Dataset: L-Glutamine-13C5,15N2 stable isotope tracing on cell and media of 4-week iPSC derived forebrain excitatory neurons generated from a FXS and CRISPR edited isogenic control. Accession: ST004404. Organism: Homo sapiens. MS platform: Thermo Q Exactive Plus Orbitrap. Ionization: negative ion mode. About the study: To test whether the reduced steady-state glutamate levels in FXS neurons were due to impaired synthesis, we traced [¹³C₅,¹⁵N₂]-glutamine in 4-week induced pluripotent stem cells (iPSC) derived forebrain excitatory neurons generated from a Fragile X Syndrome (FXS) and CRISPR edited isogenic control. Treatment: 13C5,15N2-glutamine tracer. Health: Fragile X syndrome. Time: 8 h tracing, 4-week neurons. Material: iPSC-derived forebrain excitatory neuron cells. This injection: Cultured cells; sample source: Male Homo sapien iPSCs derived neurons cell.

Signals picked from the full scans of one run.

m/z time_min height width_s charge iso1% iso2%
152.871 7.30 7.2e4 16 - - -
138.874 7.30 7.0e4 11 - - -
346.992 7.30 6.1e4 6 - - -
172.830 7.30 5.8e4 11 - - -
513.168 7.30 5.5e4 9 - - -
394.959 7.30 1.2e5 7 1 22 -
317.981 7.30 1.1e5 7 1 15 -
258.075 7.30 8.9e4 10 - - -
165.836 7.32 4.0e5 13 - - -
163.839 7.32 3.8e5 11 - - -
269.015 7.32 2.8e5 7 - - -
315.985 7.32 2.7e5 6 - - -
328.169 7.32 1.7e5 12 - - -
240.003 7.32 1.5e5 6 - - -
161.025 7.32 1.3e5 7 - - -
369.004 7.32 8.8e4 9 - - -
136.876 7.32 8.5e4 6 - - -
329.153 7.32 8.4e4 16 1 13 45
292.141 7.32 8.1e4 10 - - -
228.064 7.32 7.5e4 7 - - -
230.950 7.32 7.4e4 5 - - -
259.959 7.32 7.2e4 5 - - -
314.126 7.32 7.2e4 9 - - -
297.047 7.32 6.8e4 13 - - -
318.978 7.32 6.7e4 5 - - -
342.977 7.32 6.0e4 4 - - -
334.047 7.32 5.8e4 14 - - -
262.039 7.32 5.6e4 7 - - -
325.095 7.33 2.8e5 11 - - -
424.127 7.33 8.3e4 7 - - -
268.018 7.33 5.7e4 9 - - -
420.956 7.33 5.6e4 6 - - -
360.988 7.33 5.5e4 6 - - -
429.069 7.33 5.5e4 6 - - -
276.932 7.35 4.3e5 8 - - -
377.086 7.35 4.0e5 10 1 12 31
164.839 7.35 3.7e5 9 - - -
162.842 7.35 3.5e5 9 - - -
206.049 7.35 2.3e5 7 - - -
211.931 7.35 1.7e5 10 - - -
295.050 7.35 1.5e5 10 - - -
406.903 7.35 1.4e5 9 1 29 9
212.928 7.35 1.3e5 9 - - -
248.054 7.35 1.2e5 11 - - -
166.835 7.35 1.1e5 10 - - -
349.006 7.35 1.1e5 6 - - -
234.931 7.35 1.1e5 7 - - -
289.909 7.35 9.8e4 7 - - -
347.009 7.35 9.7e4 4 1 32 -
197.022 7.35 9.5e4 13 - - -
193.035 7.35 9.3e4 13 - - -
116.003 7.35 8.9e4 7 - - -
257.961 7.35 8.3e4 6 - - -
260.078 7.35 8.2e4 9 - - -
110.060 7.35 8.0e4 7 - - -
330.166 7.35 7.7e4 11 - - -
196.061 7.35 7.5e4 6 - - -
438.966 7.35 6.6e4 5 - - -
220.993 7.35 6.6e4 6 - - -
278.088 7.35 6.4e4 14 - - -
304.016 7.35 6.1e4 8 - - -
323.038 7.35 1.6e5 11 1 8 8
335.902 7.35 9.4e4 7 - - -
296.054 7.35 6.1e4 9 - - -
145.051 7.37 5.1e5 6 - - -
209.934 7.37 4.4e5 10 - - -
91.029 7.37 3.7e5 7 - - -
336.899 7.37 3.5e5 7 1 23 15
134.035 7.37 3.4e5 6 - - -
121.051 7.37 3.4e5 4 - - -
157.051 7.37 3.4e5 6 - - -
171.067 7.37 3.1e5 6 - - -
122.035 7.37 3.0e5 4 - - -
194.083 7.37 2.8e5 10 - - -
74.023 7.37 2.7e5 26 - - -
233.924 7.37 2.7e5 8 - - -
136.050 7.37 2.5e5 7 - - -
154.946 7.37 2.3e5 9 - - -
310.902 7.37 2.0e5 7 1 21 7
329.923 7.37 1.9e5 7 - - -
234.921 7.37 1.8e5 7 - - -
220.082 7.37 1.8e5 8 - - -
335.043 7.37 1.8e5 14 - - -
107.043 7.37 1.7e5 6 - - -
257.925 7.37 1.6e5 7 - - -
167.834 7.37 1.5e5 14 - - -
152.883 7.37 1.4e5 17 - - -
275.935 7.37 1.4e5 6 - - -
268.801 7.37 1.4e5 10 - - -
218.103 7.37 1.4e5 9 - - -
292.104 7.37 1.3e5 9 - - -
214.072 7.37 1.2e5 10 - - -
152.072 7.37 9.7e4 9 - - -
293.997 7.37 9.3e4 7 - - -
146.045 7.37 9.0e4 13 - - -
151.039 7.37 8.5e4 67 - - -
154.880 7.37 8.2e4 10 - - -
346.879 7.37 8.1e4 6 - - -
199.953 7.37 7.6e4 7 - - -
462.056 7.37 7.2e4 7 - - -
